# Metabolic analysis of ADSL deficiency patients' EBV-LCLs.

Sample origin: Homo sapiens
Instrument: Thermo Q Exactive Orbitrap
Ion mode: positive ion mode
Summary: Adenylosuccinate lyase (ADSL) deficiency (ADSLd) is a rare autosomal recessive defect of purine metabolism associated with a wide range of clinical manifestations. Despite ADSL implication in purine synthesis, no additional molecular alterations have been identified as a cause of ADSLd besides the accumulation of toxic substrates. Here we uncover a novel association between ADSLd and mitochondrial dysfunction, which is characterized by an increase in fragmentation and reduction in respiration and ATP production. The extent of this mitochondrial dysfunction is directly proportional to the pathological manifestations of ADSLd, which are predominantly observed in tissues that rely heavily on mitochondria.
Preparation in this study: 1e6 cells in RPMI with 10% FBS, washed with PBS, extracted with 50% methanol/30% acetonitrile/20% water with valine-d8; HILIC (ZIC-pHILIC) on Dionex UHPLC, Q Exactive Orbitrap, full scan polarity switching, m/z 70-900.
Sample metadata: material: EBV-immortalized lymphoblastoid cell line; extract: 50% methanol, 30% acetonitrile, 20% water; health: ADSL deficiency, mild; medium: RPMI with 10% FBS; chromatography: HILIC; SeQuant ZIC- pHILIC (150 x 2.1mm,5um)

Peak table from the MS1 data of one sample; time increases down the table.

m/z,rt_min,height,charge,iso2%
370.234,4.74,4.3e5,1,-
307.044,4.74,3.2e5,-,-
166.107,4.74,3.1e5,-,-
132.117,4.74,2.8e5,-,-
134.106,4.74,2.6e5,-,-
458.103,4.74,2.5e5,-,-
275.104,4.74,2.3e5,-,-
107.070,4.74,1.6e5,-,-
132.060,4.74,1.4e5,-,-
282.030,4.76,1.5e5,-,-
170.081,4.76,1.4e5,-,-
298.097,4.76,1.4e5,-,-
514.312,4.76,1.4e5,-,-
611.184,4.76,1.1e5,-,-
205.082,4.78,2.6e5,-,-
118.052,4.78,2.2e5,-,-
188.128,4.78,1.4e5,-,-
146.165,4.78,1.1e5,-,-
174.132,4.78,1.0e5,-,-
393.286,4.78,8.9e4,-,-
120.081,4.78,8.4e4,-,-
445.165,4.80,2.9e5,-,-
292.073,4.80,1.8e5,-,-
149.117,4.80,1.3e5,-,-
167.106,4.80,9.1e4,-,-
212.062,4.80,9.0e4,-,-
147.076,4.80,8.2e4,-,-
215.125,4.82,2.7e5,-,-
273.167,4.82,2.6e5,-,-
120.066,4.82,1.2e5,-,-
218.139,4.82,8.4e4,-,-
131.118,4.82,8.0e4,-,-
152.054,4.84,5.3e5,-,-
129.066,4.84,1.5e5,-,-
610.184,4.84,1.3e5,-,-
132.066,4.84,9.7e4,-,-
273.134,4.84,9.1e4,-,-
247.129,4.84,8.5e4,-,-
268.104,4.84,8.4e4,-,-
190.957,4.84,8.1e4,-,-
